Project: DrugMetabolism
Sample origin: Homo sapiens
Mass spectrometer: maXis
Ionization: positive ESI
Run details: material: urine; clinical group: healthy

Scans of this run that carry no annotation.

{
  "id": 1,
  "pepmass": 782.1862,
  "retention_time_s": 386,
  "mass": [124.086, 223.063, 225.058, 357.067, 361.029, 372.102, 374.094, 429.082, 431.111, 782.186],
  "RelativeIntensity": [21, 28, 24, 24, 22, 47, 28, 34, 22, 100]
}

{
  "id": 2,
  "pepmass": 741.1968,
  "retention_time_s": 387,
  "mass": [239.091, 281.054, 299.062, 300.063, 359.031, 429.088, 430.088, 503.109, 504.112, 505.105],
  "RelativeIntensity": [35, 46, 86, 43, 51, 57, 47, 100, 47, 39]
}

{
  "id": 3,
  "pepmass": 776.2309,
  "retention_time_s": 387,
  "mass": [299.064, 355.069, 356.064, 371.102, 372.105, 429.089, 430.096, 445.120, 446.123, 503.109],
  "RelativeIntensity": [27, 71, 26, 100, 34, 40, 33, 42, 48, 30]
}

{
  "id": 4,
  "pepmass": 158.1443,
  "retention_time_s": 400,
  "mass": [102.082, 112.031, 115.956, 117.953, 130.059, 131.966, 133.975, 143.960],
  "RelativeIntensity": [66, 26, 100, 30, 23, 23, 59, 24]
}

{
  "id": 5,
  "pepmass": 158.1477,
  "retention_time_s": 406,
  "mass": [102.086, 115.956, 117.962, 118.959, 133.970, 135.964, 140.063, 147.953, 148.961],
  "RelativeIntensity": [66, 100, 51, 35, 84, 32, 25, 32, 36]
}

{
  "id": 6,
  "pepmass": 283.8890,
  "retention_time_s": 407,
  "mass": [148.957, 220.862, 230.865, 233.901, 236.885, 238.875, 243.881, 261.893, 262.900, 279.903],
  "RelativeIntensity": [18, 13, 13, 36, 14, 20, 42, 100, 27, 18]
}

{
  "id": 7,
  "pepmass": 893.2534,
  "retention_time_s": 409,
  "mass": [285.010, 297.082, 299.062, 355.069, 356.068, 359.030, 371.100, 429.090, 445.123, 446.124],
  "RelativeIntensity": [22, 27, 43, 100, 30, 27, 70, 31, 66, 23]
}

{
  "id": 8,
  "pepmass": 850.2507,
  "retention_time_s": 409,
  "mass": [223.060, 299.063, 355.070, 356.070, 359.020, 371.101, 372.098, 373.102, 430.086, 445.120],
  "RelativeIntensity": [19, 22, 68, 24, 22, 100, 19, 19, 23, 56]
}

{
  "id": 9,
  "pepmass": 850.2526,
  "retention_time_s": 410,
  "mass": [223.064, 299.067, 355.073, 356.077, 359.030, 371.101, 372.102, 429.091, 430.089, 445.120],
  "RelativeIntensity": [20, 20, 88, 31, 40, 100, 26, 23, 19, 63]
}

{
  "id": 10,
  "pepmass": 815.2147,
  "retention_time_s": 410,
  "mass": [221.081, 239.093, 240.088, 299.062, 301.054, 355.068, 356.071, 357.063, 415.040, 429.091],
  "RelativeIntensity": [20, 14, 15, 32, 17, 100, 36, 14, 27, 18]
}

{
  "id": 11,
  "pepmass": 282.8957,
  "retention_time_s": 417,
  "mass": [177.113, 210.881, 220.865, 233.898, 238.878, 243.883, 251.911, 259.898, 261.893, 279.904],
  "RelativeIntensity": [15, 15, 13, 55, 13, 30, 20, 24, 100, 36]
}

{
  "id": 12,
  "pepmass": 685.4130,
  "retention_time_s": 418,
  "mass": [337.109, 401.130, 457.197, 513.253, 514.257, 569.322, 625.381, 626.385, 627.394, 647.365],
  "RelativeIntensity": [12, 9, 12, 20, 8, 38, 100, 38, 9, 12]
}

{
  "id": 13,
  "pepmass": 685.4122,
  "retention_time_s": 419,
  "mass": [119.957, 149.040, 513.257, 514.250, 569.320, 570.321, 618.613, 625.378, 626.390, 627.384],
  "RelativeIntensity": [11, 11, 64, 10, 82, 16, 9, 100, 23, 20]
}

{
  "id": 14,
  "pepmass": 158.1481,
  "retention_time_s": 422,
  "mass": [102.089, 114.976, 115.960, 117.958, 133.973, 135.964, 142.958, 158.149],
  "RelativeIntensity": [6, 11, 33, 6, 8, 14, 8, 100]
}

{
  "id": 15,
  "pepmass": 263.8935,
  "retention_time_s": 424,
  "mass": [169.956, 193.902, 195.002, 234.895, 235.899, 236.889, 250.887, 252.905, 256.904, 262.136],
  "RelativeIntensity": [11, 10, 10, 17, 19, 9, 10, 13, 10, 100]
}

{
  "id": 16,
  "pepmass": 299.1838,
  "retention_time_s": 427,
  "mass": [133.082, 179.107, 231.215, 239.139, 250.908, 252.973, 258.003, 272.045, 283.169, 299.180],
  "RelativeIntensity": [10, 8, 8, 9, 7, 7, 8, 7, 16, 100]
}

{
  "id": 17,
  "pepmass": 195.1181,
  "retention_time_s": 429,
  "mass": [89.054, 91.960, 107.062, 133.082, 134.965, 154.929, 170.944, 171.941, 172.943, 195.122],
  "RelativeIntensity": [100, 9, 13, 34, 10, 19, 17, 13, 13, 56]
}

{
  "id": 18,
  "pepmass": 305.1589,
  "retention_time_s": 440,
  "mass": [167.961, 191.890, 209.894, 236.912, 245.109, 252.906, 280.893, 281.898, 282.899, 305.158],
  "RelativeIntensity": [4, 5, 10, 5, 4, 7, 13, 4, 6, 100]
}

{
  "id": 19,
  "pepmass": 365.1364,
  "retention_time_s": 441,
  "mass": [115.070, 232.873, 255.976, 314.815, 325.946, 365.137],
  "RelativeIntensity": [11, 6, 6, 6, 9, 100]
}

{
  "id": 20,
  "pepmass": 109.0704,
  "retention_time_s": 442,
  "mass": [100.504, 106.010, 109.071],
  "RelativeIntensity": [9, 5, 100]
}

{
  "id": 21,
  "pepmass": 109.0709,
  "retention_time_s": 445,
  "mass": [106.009, 109.071],
  "RelativeIntensity": [7, 100]
}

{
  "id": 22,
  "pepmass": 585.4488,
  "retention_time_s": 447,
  "mass": [80.941, 164.901, 167.072, 258.946, 308.824, 338.115, 423.827, 529.392, 572.654, 585.444],
  "RelativeIntensity": [9, 14, 14, 11, 13, 11, 12, 10, 11, 100]
}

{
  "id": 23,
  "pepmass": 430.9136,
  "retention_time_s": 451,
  "mass": [90.970, 135.049, 158.961, 226.950, 267.980, 294.937, 297.799, 311.302, 315.794, 428.298],
  "RelativeIntensity": [14, 10, 19, 100, 6, 10, 9, 6, 7, 6]
}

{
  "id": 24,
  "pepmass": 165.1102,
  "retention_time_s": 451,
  "mass": [83.053, 123.045, 123.089, 124.082, 125.079, 126.072, 147.087, 148.084, 163.144, 165.109],
  "RelativeIntensity": [15, 4, 6, 10, 6, 5, 7, 16, 4, 100]
}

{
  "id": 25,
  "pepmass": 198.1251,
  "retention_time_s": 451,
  "mass": [91.048, 92.052, 106.056, 139.083, 153.956, 156.176, 176.969, 179.934, 181.102, 198.125],
  "RelativeIntensity": [58, 4, 3, 3, 7, 6, 3, 3, 12, 100]
}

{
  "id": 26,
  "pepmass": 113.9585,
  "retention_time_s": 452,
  "mass": [74.931, 89.995, 90.941, 91.942, 92.943, 99.001, 100.937, 108.955, 110.009, 113.959],
  "RelativeIntensity": [2, 2, 48, 2, 2, 4, 15, 9, 2, 100]
}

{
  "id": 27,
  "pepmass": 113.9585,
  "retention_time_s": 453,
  "mass": [90.941, 99.001, 100.938, 108.952, 113.959],
  "RelativeIntensity": [47, 1, 13, 11, 100]
}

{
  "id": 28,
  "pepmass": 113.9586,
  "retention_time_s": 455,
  "mass": [90.942, 100.937, 108.953, 113.958],
  "RelativeIntensity": [52, 18, 8, 100]
}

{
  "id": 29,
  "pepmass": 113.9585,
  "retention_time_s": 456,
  "mass": [90.941, 100.937, 108.953, 113.958],
  "RelativeIntensity": [56, 16, 9, 100]
}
